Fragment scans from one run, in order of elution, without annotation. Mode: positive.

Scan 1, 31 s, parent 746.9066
177.104 = 19
221.108 = 19
229.856 = 15
251.863 = 16
265.217 = 14
309.267 = 10
339.321 = 16
353.344 = 11
355.030 = 20
376.691 = 11
383.356 = 12
384.222 = 9
397.344 = 8
399.703 = 9
420.959 = 10
471.547 = 9
515.694 = 9
550.481 = 8
613.176 = 96
614.022 = 20
672.312 = 11
694.221 = 19
695.243 = 8
696.627 = 9
716.317 = 23
723.601 = 9
729.667 = 20
738.171 = 100

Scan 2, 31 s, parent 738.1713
199.149 = 16
221.210 = 31
229.960 = 13
242.928 = 26
251.823 = 56
274.113 = 18
309.242 = 21
326.300 = 23
353.222 = 15
376.923 = 21
399.210 = 16
427.846 = 30
432.469 = 14
435.830 = 19
448.768 = 14
476.472 = 18
502.893 = 15
542.565 = 16
592.091 = 20
597.158 = 21
603.340 = 24
613.088 = 100
641.066 = 22
672.262 = 19
691.676 = 13
707.431 = 32
716.120 = 20
716.723 = 28

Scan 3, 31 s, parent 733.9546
177.160 = 17
221.210 = 23
229.826 = 15
249.075 = 12
265.230 = 11
273.701 = 20
282.282 = 9
295.718 = 11
309.318 = 14
341.903 = 22
357.321 = 15
363.985 = 20
385.938 = 20
408.020 = 16
591.118 = 9
613.142 = 73
614.138 = 13
659.269 = 10
672.334 = 12
681.273 = 23
701.557 = 16
702.996 = 25
703.620 = 9
714.930 = 16
715.649 = 70
716.663 = 33
725.206 = 100
726.226 = 11

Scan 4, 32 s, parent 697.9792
177.224 = 7
221.154 = 11
229.755 = 8
265.105 = 8
273.860 = 9
295.691 = 6
305.940 = 5
309.278 = 5
317.723 = 6
327.701 = 9
329.382 = 7
350.063 = 12
353.270 = 5
360.349 = 5
371.770 = 7
372.381 = 4
393.705 = 5
591.129 = 32
592.035 = 12
623.487 = 5
645.186 = 8
667.247 = 10
678.850 = 8
679.786 = 16
680.803 = 11
681.766 = 7
689.154 = 100
690.060 = 5

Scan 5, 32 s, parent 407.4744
360.339 = 100
361.422 = 24
362.407 = 3

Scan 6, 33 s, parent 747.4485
177.183 = 17
221.212 = 18
251.764 = 18
265.224 = 12
282.349 = 9
309.185 = 13
326.361 = 6
339.368 = 17
353.355 = 7
354.898 = 19
376.954 = 14
383.220 = 11
384.229 = 7
399.089 = 13
420.670 = 7
538.175 = 7
559.656 = 10
603.759 = 11
613.192 = 71
614.007 = 13
694.049 = 10
694.767 = 19
716.119 = 12
716.852 = 17
729.446 = 12
730.409 = 10
738.025 = 100
738.773 = 68

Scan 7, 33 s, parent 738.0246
177.050 = 16
199.102 = 14
221.253 = 18
229.785 = 32
273.844 = 15
309.104 = 14
317.974 = 20
339.388 = 27
353.298 = 23
354.814 = 23
399.167 = 15
420.733 = 21
508.867 = 23
515.951 = 19
520.513 = 14
560.596 = 14
569.057 = 26
584.519 = 16
594.297 = 23
594.912 = 15
604.288 = 20
605.192 = 23
613.150 = 100
638.654 = 21
672.342 = 18
694.308 = 61
696.779 = 14
716.280 = 37

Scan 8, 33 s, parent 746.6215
177.091 = 21
199.231 = 12
221.245 = 30
243.253 = 14
265.171 = 20
273.710 = 25
282.317 = 10
295.710 = 22
309.345 = 16
317.666 = 9
326.358 = 10
353.111 = 13
354.697 = 17
377.044 = 25
383.221 = 11
397.258 = 11
550.534 = 11
559.739 = 17
569.233 = 12
613.233 = 100
614.246 = 18
694.176 = 21
716.175 = 34
717.078 = 16
728.853 = 9
729.870 = 16
737.987 = 71
738.829 = 27

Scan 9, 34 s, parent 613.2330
175.091 = 18
177.170 = 34
221.262 = 100
223.180 = 17
229.071 = 14
229.958 = 100
252.221 = 18
265.092 = 13
273.966 = 54
282.209 = 14
283.161 = 19
295.887 = 85
309.251 = 52
328.342 = 16
397.084 = 25
405.327 = 18
481.047 = 13
516.365 = 43
530.205 = 18
538.769 = 19
547.115 = 17
548.061 = 12
560.876 = 17
569.452 = 72
582.947 = 18
590.886 = 30
591.963 = 41
604.496 = 76

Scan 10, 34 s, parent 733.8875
177.166 = 23
221.144 = 27
229.754 = 14
249.028 = 24
265.202 = 21
273.852 = 28
282.214 = 13
309.191 = 19
341.940 = 32
353.382 = 14
357.225 = 21
363.958 = 32
385.748 = 22
407.772 = 13
568.737 = 16
590.891 = 16
613.122 = 72
614.091 = 26
681.219 = 37
701.587 = 21
702.997 = 16
714.743 = 16
715.543 = 93
716.582 = 63
717.737 = 14
723.364 = 13
724.946 = 100
725.771 = 36

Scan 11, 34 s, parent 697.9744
177.091 = 12
221.193 = 16
251.892 = 13
273.906 = 13
285.294 = 10
305.901 = 8
313.010 = 8
327.703 = 11
329.122 = 14
349.775 = 14
353.324 = 8
368.453 = 9
371.945 = 21
394.025 = 9
590.891 = 23
591.692 = 33
636.557 = 8
645.282 = 16
667.021 = 15
667.728 = 9
678.408 = 10
679.429 = 29
680.357 = 14
681.260 = 16
687.230 = 9
688.382 = 11
689.032 = 100
689.718 = 43

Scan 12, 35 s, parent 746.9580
177.124 = 19
207.814 = 16
221.124 = 28
229.851 = 20
243.213 = 13
265.259 = 22
273.858 = 18
282.253 = 12
309.315 = 15
326.256 = 11
354.665 = 12
376.856 = 15
383.247 = 15
399.106 = 14
420.887 = 17
471.747 = 10
515.714 = 13
603.933 = 18
612.930 = 48
613.658 = 49
650.314 = 17
685.132 = 16
694.126 = 22
695.235 = 11
716.206 = 24
729.698 = 28
738.021 = 100
738.779 = 61

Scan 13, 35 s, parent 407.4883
360.423 = 100
361.366 = 25
362.408 = 3

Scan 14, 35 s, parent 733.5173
177.191 = 22
249.164 = 29
265.222 = 12
313.349 = 16
320.129 = 14
341.810 = 21
357.262 = 13
363.709 = 13
384.449 = 28
385.828 = 20
406.449 = 39
407.667 = 16
612.857 = 23
613.621 = 50
672.115 = 21
681.789 = 15
694.113 = 14
700.653 = 12
701.519 = 25
702.750 = 33
714.881 = 49
715.564 = 100
716.634 = 79
717.714 = 16
723.434 = 11
725.064 = 53
725.824 = 24
731.905 = 12

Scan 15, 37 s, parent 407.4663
360.342 = 100
361.415 = 24

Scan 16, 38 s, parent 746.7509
177.178 = 13
221.263 = 11
229.863 = 11
251.735 = 22
273.735 = 12
355.178 = 14
376.873 = 15
378.396 = 51
383.293 = 22
398.841 = 15
406.482 = 72
407.434 = 62
420.987 = 13
603.825 = 11
613.178 = 100
614.212 = 11
638.541 = 10
686.010 = 9
693.876 = 17
695.654 = 11
716.279 = 27
727.539 = 18
728.800 = 12
729.744 = 26
730.734 = 11
737.979 = 50
738.640 = 36
739.524 = 10

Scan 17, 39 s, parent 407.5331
360.360 = 100
361.382 = 23

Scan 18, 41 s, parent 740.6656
310.307 = 5
356.311 = 10
373.437 = 5
384.335 = 23
385.468 = 4
721.596 = 7
723.481 = 100
724.586 = 11

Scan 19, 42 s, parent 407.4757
195.086 = 34
233.283 = 24
248.198 = 24
255.321 = 30
346.159 = 38
351.763 = 37
359.068 = 100
363.395 = 59
366.251 = 20
405.374 = 90

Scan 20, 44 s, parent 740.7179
310.293 = 4
356.277 = 9
373.376 = 5
384.262 = 17
385.404 = 3
721.515 = 7
723.519 = 100
724.709 = 12

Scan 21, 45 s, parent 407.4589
360.375 = 100
361.359 = 26
362.433 = 3

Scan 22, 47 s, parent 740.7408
338.408 = 10
339.385 = 2
356.200 = 10
357.283 = 3
373.258 = 4
384.321 = 21
385.337 = 4
467.448 = 3
721.499 = 10
722.945 = 15
723.659 = 100
724.628 = 13

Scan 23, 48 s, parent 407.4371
360.390 = 100
361.401 = 26
362.419 = 3

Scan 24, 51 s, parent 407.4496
360.354 = 100
361.425 = 26

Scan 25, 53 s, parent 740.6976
338.379 = 7
356.320 = 10
373.313 = 5
384.252 = 19
385.240 = 3
721.584 = 8
723.609 = 100
724.773 = 13

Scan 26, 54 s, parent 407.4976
360.396 = 100
361.450 = 24
362.567 = 3

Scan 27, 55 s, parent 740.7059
310.341 = 3
356.325 = 8
373.381 = 5
384.342 = 18
385.340 = 5
721.608 = 7
723.546 = 100
724.658 = 12

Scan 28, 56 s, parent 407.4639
361.408 = 100

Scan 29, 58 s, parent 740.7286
310.354 = 4
356.347 = 11
357.342 = 3
373.378 = 6
384.263 = 20
385.303 = 3
467.529 = 2
721.620 = 10
722.942 = 12
723.687 = 100
724.707 = 18

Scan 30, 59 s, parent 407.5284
360.384 = 100
361.447 = 26
362.436 = 3

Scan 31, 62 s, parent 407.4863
361.416 = 100
363.324 = 2

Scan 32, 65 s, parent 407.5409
114.054 = 27
133.006 = 22
179.184 = 50
239.230 = 24
249.810 = 70
266.126 = 44
281.156 = 74
300.881 = 21
314.086 = 18
320.223 = 65
323.138 = 31
345.366 = 50
345.984 = 94
348.063 = 57
349.172 = 25
350.307 = 24
363.327 = 100
365.385 = 31
367.328 = 24
380.276 = 31
385.417 = 54
387.898 = 39
388.794 = 72
389.473 = 60
391.225 = 66

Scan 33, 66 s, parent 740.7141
356.297 = 14
373.334 = 8
384.291 = 18
385.342 = 3
721.179 = 4
721.986 = 6
722.974 = 10
723.654 = 100
724.707 = 13

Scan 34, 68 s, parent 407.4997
239.158 = 3
250.259 = 4
266.295 = 6
345.176 = 4
346.135 = 3
362.437 = 100
363.277 = 10
388.208 = 7
390.239 = 5

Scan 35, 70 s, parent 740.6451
310.388 = 5
338.407 = 7
356.283 = 8
357.204 = 2
373.442 = 7
384.262 = 21
385.291 = 4
721.572 = 7
723.031 = 17
723.734 = 100
724.744 = 7

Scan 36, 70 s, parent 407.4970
360.390 = 100
361.471 = 26
362.495 = 4

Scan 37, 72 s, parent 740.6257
356.245 = 12
373.345 = 7
374.342 = 3
384.235 = 26
385.364 = 4
467.519 = 2
721.475 = 11
723.141 = 28
723.743 = 100
724.803 = 11

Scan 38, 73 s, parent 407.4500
360.379 = 100
361.472 = 26
362.585 = 3

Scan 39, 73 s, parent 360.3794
341.208 = 38
345.199 = 100

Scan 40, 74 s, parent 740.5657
310.374 = 6
338.418 = 11
356.396 = 13
373.367 = 5
374.328 = 3
384.307 = 23
721.163 = 3
721.796 = 7
722.966 = 16
723.677 = 100
724.638 = 10

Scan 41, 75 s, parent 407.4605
360.400 = 100
361.430 = 25
362.465 = 3

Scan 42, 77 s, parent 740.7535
310.330 = 5
338.414 = 8
356.256 = 7
373.379 = 6
384.303 = 16
385.315 = 3
721.653 = 11
723.075 = 17
723.738 = 100
724.764 = 15

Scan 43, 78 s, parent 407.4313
360.404 = 100
361.531 = 25
362.569 = 3

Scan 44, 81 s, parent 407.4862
360.401 = 100
362.437 = 4

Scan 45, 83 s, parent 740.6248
338.400 = 11
356.329 = 12
373.335 = 7
384.312 = 22
385.365 = 3
721.523 = 8
722.980 = 21
723.609 = 100
724.630 = 12

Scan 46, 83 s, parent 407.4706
361.441 = 100
362.425 = 11

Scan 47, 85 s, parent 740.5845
310.317 = 5
338.392 = 9
339.360 = 2
356.237 = 10
357.372 = 3
373.395 = 5
384.275 = 21
385.451 = 3
721.608 = 10
723.068 = 22
723.712 = 100
724.656 = 5

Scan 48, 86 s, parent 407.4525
239.276 = 3
347.272 = 4
362.425 = 100
390.414 = 2
405.361 = 19
407.451 = 23

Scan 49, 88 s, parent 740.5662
310.306 = 4
356.305 = 11
373.312 = 6
384.311 = 19
385.346 = 4
721.013 = 2
721.709 = 6
722.580 = 6
723.604 = 100
724.739 = 5

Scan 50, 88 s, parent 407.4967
360.379 = 100
362.413 = 4

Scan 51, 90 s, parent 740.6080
356.189 = 10
357.224 = 2
373.320 = 4
384.343 = 19
385.405 = 2
721.560 = 9
722.964 = 18
723.639 = 100
724.680 = 9

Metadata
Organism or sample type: Natrarchaeobius haloalkaliphilus
Mass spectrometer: LTQ XL
Preparation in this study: Freeze-dried biomass extracted by modified Bligh-Dyer, redissolved in hexane:isopropanol:water, analysed by normal-phase HPLC-ion trap MS (LTQ XL).
Setting: hypersaline lake isolate
Material: archaeal biomass lipid extract
Project: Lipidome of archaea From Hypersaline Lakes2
